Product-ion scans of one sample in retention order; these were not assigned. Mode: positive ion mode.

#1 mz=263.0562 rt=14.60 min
(181.003,100)
(144.983,87)
(204.018,56)
(182.999,25)
(206.016,15)
(162.996,14)
(131.962,12)
(121.964,10)
(191.001,9)
(217.126,8)

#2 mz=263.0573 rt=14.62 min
(181.003,100)
(121.968,68)
(144.983,53)
(204.026,38)
(146.981,23)
(190.995,23)
(206.016,18)
(263.056,17)
(182.999,12)
(179.029,12)

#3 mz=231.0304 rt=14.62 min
(148.975,100)
(171.994,72)
(150.974,28)
(191.025,24)
(173.991,19)
(139.978,18)
(190.064,14)
(172.987,13)
(166.964,12)
(182.991,11)

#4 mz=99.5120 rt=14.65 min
(97.009,100)
(88.004,36)
(98.007,35)
(89.002,9)
(97.126,3)
(89.065,3)

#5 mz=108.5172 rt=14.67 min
(98.012,100)
(105.010,9)
(107.015,8)
(96.008,8)
(95.010,8)
(85.003,7)
(87.003,6)
(99.023,6)
(80.928,6)
(80.967,5)

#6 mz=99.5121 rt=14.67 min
(97.009,100)
(88.003,35)
(98.007,26)
(79.000,11)
(92.952,4)
(96.971,3)
(89.952,3)
(79.998,3)
(89.001,3)
(97.973,2)

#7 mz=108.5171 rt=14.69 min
(87.004,100)
(96.009,48)
(98.013,47)
(86.006,24)
(97.007,11)
(88.002,9)
(107.014,6)
(85.008,6)
(95.011,6)
(106.014,5)

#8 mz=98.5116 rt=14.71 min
(87.003,100)
(96.009,80)
(97.009,47)
(88.002,14)
(77.999,8)
(79.000,5)
(82.990,3)
(80.940,3)
(95.007,3)
(88.027,2)

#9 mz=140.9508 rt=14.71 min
(140.950,100)
(113.962,22)
(98.974,10)
(116.972,9)
(134.996,9)
(128.952,8)
(97.968,7)
(96.971,6)
(116.985,6)
(82.027,5)

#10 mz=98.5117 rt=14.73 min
(96.009,100)
(87.004,78)
(97.009,21)
(88.006,9)
(77.998,8)
(90.947,5)
(95.010,5)
(95.972,3)
(87.053,3)
(88.954,3)

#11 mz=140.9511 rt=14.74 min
(140.950,100)
(116.985,23)
(134.996,21)
(98.975,14)
(118.940,8)
(90.947,8)
(106.942,5)
(115.961,5)
(126.972,5)
(105.933,5)

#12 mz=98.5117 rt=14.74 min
(87.004,100)
(96.009,63)
(97.009,13)
(77.998,8)
(86.006,5)
(95.011,5)
(88.005,4)
(90.949,4)

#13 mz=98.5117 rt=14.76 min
(87.004,100)
(96.009,80)
(97.009,24)
(88.005,12)
(77.999,7)
(95.010,5)
(90.946,3)
(95.030,3)
(82.998,3)
(82.000,3)

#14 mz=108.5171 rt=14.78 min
(87.004,100)
(96.009,77)
(106.033,16)
(98.014,10)
(86.006,7)
(95.010,5)
(77.998,5)
(88.004,5)
(86.023,3)
(88.865,3)

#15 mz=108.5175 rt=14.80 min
(87.003,100)
(96.008,50)
(106.034,19)
(95.011,14)
(86.007,12)
(77.997,10)
(105.014,7)
(97.030,6)
(98.012,5)
(89.004,5)

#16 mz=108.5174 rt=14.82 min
(87.004,100)
(96.010,52)
(86.007,26)
(97.028,18)
(106.033,15)
(105.015,13)
(78.002,7)
(90.947,6)
(98.013,6)
(99.948,4)

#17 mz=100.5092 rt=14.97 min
(87.004,100)
(96.010,48)
(97.008,27)
(90.947,19)
(86.982,10)
(78.000,9)
(79.000,8)
(89.002,7)
(98.008,6)
(81.939,5)

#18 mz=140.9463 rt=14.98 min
(131.974,100)
(98.973,52)
(89.940,51)
(102.949,51)
(116.985,45)
(118.942,40)
(88.003,28)
(102.967,27)
(114.982,24)
(100.944,23)

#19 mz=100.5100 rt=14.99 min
(87.005,100)
(90.946,17)
(96.010,16)
(98.009,6)
(77.997,5)
(88.023,5)
(81.936,5)

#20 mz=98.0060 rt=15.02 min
(87.004,100)
(96.009,27)
(90.947,26)
(86.008,8)
(77.007,7)
(81.937,7)
(91.948,4)
(79.001,4)
(88.005,3)

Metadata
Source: Citrus medica
Mass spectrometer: maXis 4G
Strain: Citron
Material: leaf
Extract: ethanol
Dataset: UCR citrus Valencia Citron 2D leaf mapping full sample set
